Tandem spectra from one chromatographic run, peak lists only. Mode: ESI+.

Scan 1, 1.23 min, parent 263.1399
263.1388 = 100
194.0711 = 12
195.0129 = 11
243.0063 = 9
223.9581 = 9
169.0869 = 9
130.0538 = 7
135.1273 = 7
105.0202 = 6
110.9742 = 6

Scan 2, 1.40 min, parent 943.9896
943.9833 = 100
769.6426 = 11
694.4473 = 10
727.3723 = 9
719.1597 = 9
525.0424 = 8
643.9742 = 8
585.9565 = 8
570.7723 = 7
591.1827 = 7

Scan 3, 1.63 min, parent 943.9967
943.9886 = 100
140.9026 = 14
520.4186 = 14
683.2901 = 12
457.1222 = 10
494.7806 = 10
593.3873 = 10
941.5074 = 8
779.8687 = 8
867.9576 = 8

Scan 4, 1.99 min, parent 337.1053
337.1053 = 100
234.1212 = 10
171.1159 = 8
107.0835 = 5
263.8810 = 4
190.0101 = 4
173.0914 = 4
295.0335 = 4
97.0271 = 3
233.0727 = 3

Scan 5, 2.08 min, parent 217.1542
217.1537 = 100
118.0882 = 19
195.1090 = 7
171.1442 = 7
167.0140 = 6
195.0143 = 6
84.0432 = 5
132.0050 = 5
174.0130 = 5
142.0618 = 5

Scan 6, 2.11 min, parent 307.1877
272.1716 = 100
86.0971 = 35
263.0256 = 16
255.1408 = 15
274.0993 = 13
199.1913 = 13
87.0970 = 12
199.1765 = 11
291.2191 = 9
244.9381 = 8

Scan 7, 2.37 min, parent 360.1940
128.1059 = 100
360.1954 = 61
120.0807 = 31
229.1189 = 27
247.1523 = 18
247.1119 = 17
245.1279 = 13
159.0921 = 11
146.0560 = 11
218.1444 = 11

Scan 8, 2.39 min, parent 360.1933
213.1246 = 100
245.1247 = 86
360.1951 = 79
128.1087 = 75
126.0982 = 65
121.0661 = 61
120.0763 = 59
127.0571 = 55
86.1010 = 49
162.0875 = 49

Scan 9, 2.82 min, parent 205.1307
205.1291 = 100
178.1196 = 41
196.1300 = 8
157.0681 = 3
155.1120 = 3
169.0773 = 2
165.0869 = 2
179.1222 = 2
176.0371 = 2

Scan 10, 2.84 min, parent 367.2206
184.1320 = 100
136.0740 = 15
365.1313 = 15
133.0384 = 12
342.1760 = 12
324.1513 = 11
215.0962 = 10
333.2105 = 10
348.2285 = 10
196.0974 = 10

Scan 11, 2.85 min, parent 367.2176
184.1318 = 100
168.0758 = 82
365.1446 = 64
253.0945 = 62
344.7107 = 61
349.1417 = 56
237.1320 = 52
97.0476 = 51
184.1118 = 51
273.1727 = 51

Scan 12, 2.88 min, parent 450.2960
450.2944 = 100
430.3351 = 51
156.0736 = 31
110.0749 = 18
116.0596 = 14
267.1297 = 13
281.2112 = 13
294.2132 = 13
136.0628 = 12
193.1351 = 12

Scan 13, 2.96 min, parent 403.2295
403.2303 = 100
331.2096 = 23
278.1382 = 4
216.1565 = 4
99.0524 = 3
196.0541 = 2
303.1699 = 2
396.7466 = 2
384.2396 = 2
107.0710 = 2

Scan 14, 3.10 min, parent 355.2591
355.2590 = 100
95.0852 = 13
353.1928 = 12
159.1133 = 10
177.1266 = 8
335.2368 = 8
193.1180 = 7
133.1019 = 6
313.2111 = 6
146.1036 = 6

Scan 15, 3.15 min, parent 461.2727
461.2712 = 100
389.2479 = 43
415.2256 = 11
237.1755 = 10
207.0610 = 10
251.0728 = 10
275.1176 = 9
99.0819 = 9
189.1620 = 9
294.0575 = 9

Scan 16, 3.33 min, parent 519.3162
519.3121 = 100
447.2952 = 27
448.2977 = 9
517.3168 = 5
131.0736 = 3
188.0732 = 2
447.3515 = 2
498.4957 = 2
447.2129 = 2
81.0680 = 2

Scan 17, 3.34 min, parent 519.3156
519.3129 = 100
447.2908 = 22
517.3115 = 5
499.0012 = 2
131.0750 = 2
517.3779 = 2
448.2787 = 2
507.4981 = 2
350.2255 = 2
286.1323 = 1

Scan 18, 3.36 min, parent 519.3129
519.3158 = 100
447.2927 = 92
448.2981 = 17
246.9473 = 7
517.3027 = 7
182.0773 = 7
383.6641 = 6
447.3418 = 5
133.0813 = 5
501.2513 = 5

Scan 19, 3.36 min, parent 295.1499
295.1515 = 100
127.0339 = 13
225.0523 = 12
167.0388 = 11
140.0690 = 9
109.1018 = 9
151.1122 = 9
275.1830 = 9
293.1317 = 8
137.1423 = 8

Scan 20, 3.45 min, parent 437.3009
437.3040 = 100
204.1755 = 46
276.1924 = 44
339.2267 = 42
267.2058 = 40
321.2161 = 24
99.0782 = 19
84.0785 = 16
258.1885 = 12
81.0672 = 12

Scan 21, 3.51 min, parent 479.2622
251.1249 = 100
252.1303 = 18
303.1117 = 16
321.1242 = 8
248.1138 = 6
257.1253 = 6
241.1118 = 6
362.1794 = 5
253.1334 = 5
257.1024 = 5

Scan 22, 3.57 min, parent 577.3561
577.3566 = 100
505.3367 = 79
506.3383 = 11
250.9720 = 4
537.0147 = 4
426.8398 = 3
241.1921 = 3

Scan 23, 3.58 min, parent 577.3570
577.3553 = 100
505.3334 = 71
506.3397 = 27
447.3050 = 5
375.1298 = 4
273.1202 = 4
507.3312 = 3
132.1077 = 3
280.1256 = 3
471.7686 = 3

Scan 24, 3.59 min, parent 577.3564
577.3588 = 100
505.3353 = 94
506.3471 = 17
507.3619 = 8
313.1872 = 7
385.2085 = 7
170.0772 = 5
222.1042 = 5
505.7462 = 4
347.2512 = 4

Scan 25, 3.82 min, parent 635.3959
635.3988 = 100
563.3806 = 71
564.3762 = 14
301.3686 = 7
367.1712 = 4
565.3691 = 4
507.3539 = 3
208.1064 = 3
85.0675 = 3
584.3414 = 3

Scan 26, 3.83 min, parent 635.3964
635.3995 = 100
563.3739 = 71
564.3799 = 25
242.1241 = 4
565.3745 = 4
351.2058 = 3
373.2746 = 3
155.0842 = 3
157.1188 = 3
170.0854 = 3

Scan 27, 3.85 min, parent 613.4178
131.0680 = 100
103.0754 = 21
132.0719 = 11
346.1985 = 11
279.1815 = 9
576.2516 = 9
591.3217 = 9
235.0146 = 9
117.0938 = 9
205.1574 = 9

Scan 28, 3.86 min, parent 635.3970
635.3975 = 100
563.3739 = 69
564.3754 = 30
160.0904 = 5
227.1607 = 5
266.0939 = 5
267.0874 = 5
632.4158 = 5
195.1193 = 5
274.1043 = 4

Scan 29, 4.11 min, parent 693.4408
693.4412 = 100
621.4172 = 76
622.4190 = 26
654.0003 = 5
556.2821 = 4
353.1791 = 4
487.3709 = 4
691.4802 = 4
447.9998 = 4
449.2351 = 4

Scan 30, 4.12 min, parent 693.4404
693.4396 = 100
621.4174 = 44
622.4146 = 8
623.4410 = 5
131.0716 = 5
447.3000 = 3
513.7550 = 3
351.2016 = 3
563.3987 = 3
560.3846 = 3

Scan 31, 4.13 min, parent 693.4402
693.4385 = 100
621.4207 = 45
622.4188 = 16
622.3464 = 4
621.3365 = 4
118.0030 = 4
313.1961 = 3
621.5949 = 3
405.1855 = 3
385.2229 = 3

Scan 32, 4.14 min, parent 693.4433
693.4410 = 100
621.4210 = 41
622.4175 = 12
504.8236 = 4
564.3811 = 3
293.0548 = 3
224.0331 = 3
547.2887 = 2
163.1135 = 2
456.2603 = 2

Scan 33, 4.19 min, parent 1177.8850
357.2790 = 100
358.2823 = 24
785.5936 = 23
786.5965 = 12
339.2681 = 7
375.2893 = 6

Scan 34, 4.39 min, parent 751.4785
751.4815 = 100
679.4570 = 34
680.4623 = 13
681.4698 = 4
295.2335 = 3
275.0105 = 2
279.9837 = 2
278.2000 = 2
161.1296 = 2
131.0661 = 2

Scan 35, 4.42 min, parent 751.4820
751.4807 = 100
679.4623 = 44
680.4661 = 16
681.4568 = 7
323.2580 = 5
329.2009 = 4
117.0882 = 4
748.4132 = 3
238.1318 = 3
437.2009 = 3

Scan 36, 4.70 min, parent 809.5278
809.5240 = 100
737.5056 = 54
738.5052 = 21
131.0677 = 7
739.5135 = 5
273.1718 = 5
679.4603 = 4
622.4405 = 4
806.0607 = 4
306.2815 = 3

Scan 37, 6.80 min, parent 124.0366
124.0391 = 100
89.0058 = 52

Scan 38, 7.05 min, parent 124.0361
124.0378 = 100
83.0589 = 34
88.9953 = 29
116.9731 = 13

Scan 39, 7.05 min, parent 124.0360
124.0372 = 100
97.0103 = 38
83.0601 = 18
80.0483 = 15

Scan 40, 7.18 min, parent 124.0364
124.0349 = 100
88.0037 = 15
84.0572 = 12
83.0572 = 9
116.9648 = 8

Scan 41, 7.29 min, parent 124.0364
124.0377 = 100
115.9647 = 37

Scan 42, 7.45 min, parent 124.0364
124.0364 = 100
106.0164 = 43
107.0607 = 34
96.0394 = 19

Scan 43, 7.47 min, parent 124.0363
124.0343 = 100
74.9461 = 24

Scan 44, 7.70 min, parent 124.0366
124.0867 = 100
124.0350 = 17
123.0811 = 11
123.1037 = 11

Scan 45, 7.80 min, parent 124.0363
124.0867 = 100
124.0331 = 13
123.0527 = 10
123.0909 = 9
124.0169 = 4

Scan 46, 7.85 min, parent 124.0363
124.0374 = 100
83.0582 = 33

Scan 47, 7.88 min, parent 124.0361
124.0347 = 100
99.5103 = 56

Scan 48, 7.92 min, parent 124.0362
83.0617 = 100

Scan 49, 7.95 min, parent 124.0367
124.0342 = 100
100.0027 = 21

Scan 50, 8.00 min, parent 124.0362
124.0377 = 100
107.0598 = 16

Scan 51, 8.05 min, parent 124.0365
124.0376 = 100
80.0487 = 15
83.0584 = 12

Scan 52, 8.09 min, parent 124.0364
124.0368 = 100
97.5201 = 17

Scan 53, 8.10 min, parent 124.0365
124.0336 = 100
118.0151 = 71
107.0594 = 68

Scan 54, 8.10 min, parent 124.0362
124.0374 = 100
83.0615 = 70
107.0599 = 22
121.0096 = 22
100.0155 = 19

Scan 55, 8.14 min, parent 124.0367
83.0585 = 100
122.0769 = 58

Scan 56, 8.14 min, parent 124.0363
124.0394 = 100
83.0607 = 26

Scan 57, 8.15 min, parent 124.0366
124.0357 = 100
84.0457 = 27

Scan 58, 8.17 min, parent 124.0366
124.0857 = 100
123.0928 = 20
124.0373 = 16
123.0621 = 9

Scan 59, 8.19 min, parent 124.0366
124.0844 = 100
124.0356 = 16
123.0887 = 5

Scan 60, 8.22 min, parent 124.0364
124.0365 = 100
120.9720 = 30

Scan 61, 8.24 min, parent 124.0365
124.0358 = 100
83.0572 = 23

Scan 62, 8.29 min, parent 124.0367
83.0612 = 100
107.0618 = 100

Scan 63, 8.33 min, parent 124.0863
124.0863 = 100
124.0274 = 12
123.0823 = 6

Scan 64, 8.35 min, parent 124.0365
124.0369 = 100
83.0734 = 26
84.0658 = 26

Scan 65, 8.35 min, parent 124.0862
124.0853 = 100
115.9628 = 3

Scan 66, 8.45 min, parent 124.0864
124.0847 = 100
83.0476 = 5
116.9724 = 4
83.0599 = 3

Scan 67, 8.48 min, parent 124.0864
124.0862 = 100
124.0374 = 14
124.0629 = 3
123.0956 = 3
123.9642 = 2

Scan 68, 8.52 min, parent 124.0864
124.0857 = 100
83.0612 = 2

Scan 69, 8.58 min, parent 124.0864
124.0867 = 100
83.0584 = 5

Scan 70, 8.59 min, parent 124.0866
124.0862 = 100
124.0330 = 17
123.9595 = 6
124.0095 = 6

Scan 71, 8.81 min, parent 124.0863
124.0865 = 100
83.0601 = 7

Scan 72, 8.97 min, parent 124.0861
124.0863 = 100
83.0611 = 4

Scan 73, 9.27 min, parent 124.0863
124.0865 = 100
83.0602 = 3

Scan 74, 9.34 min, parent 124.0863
124.0857 = 100
83.0587 = 13

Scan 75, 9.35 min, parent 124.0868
124.0872 = 100
124.0382 = 10
123.0780 = 7
123.0959 = 2
123.1154 = 2
122.8764 = 2

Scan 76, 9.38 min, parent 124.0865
124.0864 = 100
82.0624 = 3

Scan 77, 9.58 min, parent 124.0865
124.0855 = 100
83.0604 = 9

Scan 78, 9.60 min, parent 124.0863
124.0861 = 100
83.0624 = 6

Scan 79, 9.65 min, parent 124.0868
124.0875 = 100
107.0566 = 2

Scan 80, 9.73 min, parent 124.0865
124.0867 = 100
84.0543 = 4

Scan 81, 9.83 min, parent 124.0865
124.0877 = 100
124.0352 = 16
123.0796 = 8

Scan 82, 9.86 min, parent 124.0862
124.0865 = 100
84.0448 = 5

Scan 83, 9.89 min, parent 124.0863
124.0855 = 100
83.0585 = 3

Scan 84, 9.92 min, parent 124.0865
124.0877 = 100
107.0553 = 3

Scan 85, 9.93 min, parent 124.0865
124.0861 = 100
124.0385 = 26
123.0929 = 6
124.2232 = 3

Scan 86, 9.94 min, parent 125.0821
125.0819 = 100
83.0562 = 13

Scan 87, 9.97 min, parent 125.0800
124.0871 = 100
125.0793 = 23
124.0348 = 14
125.0375 = 5
124.0664 = 5
124.9867 = 2

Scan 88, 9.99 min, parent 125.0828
125.0818 = 100
107.0595 = 11
